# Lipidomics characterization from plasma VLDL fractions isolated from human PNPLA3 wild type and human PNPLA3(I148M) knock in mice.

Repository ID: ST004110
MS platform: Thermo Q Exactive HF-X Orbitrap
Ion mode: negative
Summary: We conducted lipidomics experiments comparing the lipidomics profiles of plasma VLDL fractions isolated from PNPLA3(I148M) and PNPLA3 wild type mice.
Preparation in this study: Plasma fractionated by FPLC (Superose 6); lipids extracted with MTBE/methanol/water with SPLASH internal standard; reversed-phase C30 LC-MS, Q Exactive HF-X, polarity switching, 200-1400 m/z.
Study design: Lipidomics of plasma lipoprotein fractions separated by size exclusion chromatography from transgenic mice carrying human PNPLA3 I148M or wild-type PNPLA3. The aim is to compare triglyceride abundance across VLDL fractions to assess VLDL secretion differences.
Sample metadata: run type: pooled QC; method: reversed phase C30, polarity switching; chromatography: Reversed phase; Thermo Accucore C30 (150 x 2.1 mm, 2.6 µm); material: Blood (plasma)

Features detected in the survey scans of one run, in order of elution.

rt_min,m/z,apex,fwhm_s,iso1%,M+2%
25.38,373.1845,1.3e5,7,-,-
25.38,443.2017,1.3e5,4,-,-
25.38,229.9158,1.3e5,23,-,-
25.38,427.2062,1.2e5,5,-,-
25.38,355.1740,1.2e5,6,-,-
25.38,250.9645,1.1e5,7,-,-
25.38,566.9031,1.1e5,5,-,-
25.38,383.1684,1.1e5,6,-,-
25.38,439.2065,1.1e5,6,-,-
25.38,345.1033,1.1e5,10,-,-
25.38,441.2220,9.2e4,4,-,-
25.38,315.1789,9.1e4,6,-,-
25.38,370.1846,8.6e4,6,-,-
25.38,262.1171,7.7e4,6,-,-
25.40,430.9284,2.3e5,6,-,-
25.40,296.1353,2.1e5,5,-,-
25.40,341.1582,1.9e5,10,-,-
25.40,259.1050,1.9e5,11,-,-
25.40,276.9734,1.3e5,4,-,-
25.40,273.0846,1.2e5,9,-,-
25.40,236.1139,1.0e5,3,-,-
25.40,414.1744,8.6e4,6,-,-
25.40,311.1477,8.4e4,7,-,-
25.40,484.1777,8.0e4,6,-,-
25.40,343.9949,6.9e4,8,-,-
25.41,200.9190,1.2e5,23,-,-
25.41,245.0889,9.8e4,8,-,-
25.41,471.2330,9.7e4,4,-,-
25.41,487.2277,8.4e4,7,-,-
25.41,356.9243,8.3e4,3,-,-
25.43,249.0411,2.5e5,10,-,-
25.43,247.9830,1.1e5,5,-,-
25.43,398.1797,8.2e4,6,-,-
25.44,248.9448,2.0e5,17,-,-
25.44,232.9316,1.7e5,10,-,-
25.44,272.9594,1.2e5,10,-,-
25.44,246.9603,7.2e4,6,-,-
25.44,404.9292,6.4e4,7,-,-
25.46,303.8868,7.0e4,15,-,-
25.47,301.8888,8.9e4,14,-,-
25.55,511.7928,2.8e5,7,-,-
25.56,248.9491,1.2e5,11,-,-
25.59,306.1060,1.6e5,37,-,-
25.59,229.9372,1.5e5,8,-,-
25.59,366.9059,1.4e5,7,-,-
25.59,259.9360,1.3e5,17,-,-
25.59,210.8837,9.8e4,6,-,-
25.61,212.9106,1.9e5,16,-,-
25.61,288.9365,1.6e5,24,-,-
25.61,247.9831,1.6e5,8,-,-
25.61,229.9205,1.5e5,5,-,-
25.61,219.8625,1.2e5,5,-,-
25.64,205.8392,2.5e5,5,-,-
25.64,207.8364,2.4e5,6,-,-
25.64,307.9371,2.3e5,7,-,-
25.64,241.9464,2.2e5,7,-,-
25.64,250.9809,2.1e5,5,-,-
25.64,283.8560,1.8e5,5,-,-
25.64,350.8578,1.6e5,7,-,-
25.64,222.8781,1.6e5,7,-,-
25.64,219.8782,1.3e5,5,-,-
25.64,285.9090,1.3e5,6,-,-
25.64,209.9264,1.2e5,12,-,-
25.64,220.8775,1.1e5,6,-,-
25.64,248.9972,1.1e5,29,-,-
25.64,275.8795,9.2e4,6,-,-
25.64,216.8794,8.6e4,16,-,-
25.64,365.8843,7.9e4,6,-,-
25.64,224.8798,7.7e4,11,-,-
25.64,218.8778,6.6e4,5,-,-
25.64,221.8786,6.3e4,11,-,-
25.65,248.9535,1.7e5,10,-,-
25.67,248.9408,1.3e5,11,-,-
25.67,249.0017,1.3e5,10,-,-
25.70,233.1255,1.2e5,28,-,-
25.70,203.0599,1.0e5,27,-,-
25.74,502.8601,8.4e4,19,-,-
25.75,215.8682,2.4e5,4,-,-
25.75,227.8941,2.1e5,6,-,-
25.75,217.8652,1.3e5,5,-,-
25.75,237.9306,6.6e4,6,-,-
25.83,434.8721,7.9e4,17,-,-
25.83,570.8472,6.7e4,22,-,-
25.85,440.8893,1.0e5,34,-,-
25.92,249.0419,2.2e5,12,-,-
25.94,372.9016,1.7e5,33,-,-
26.01,249.0020,9.2e4,33,-,-
26.01,508.8763,7.1e4,37,-,-
26.03,249.0485,2.4e5,19,-,-
26.03,249.0063,1.3e5,25,-,-
26.10,248.9581,2.8e5,25,-,-
26.22,249.0453,2.9e5,32,-,-
26.22,248.9972,9.0e4,12,-,-
26.42,204.9565,6.3e4,94,-,-
26.50,248.9973,9.7e4,8,-,-
26.50,249.0051,8.8e4,18,-,-
26.51,352.8539,6.3e4,6,-,-
26.54,248.8981,2.0e5,17,-,-
26.67,248.9041,2.1e5,5,-,-
26.70,200.9191,1.7e5,65,-,-
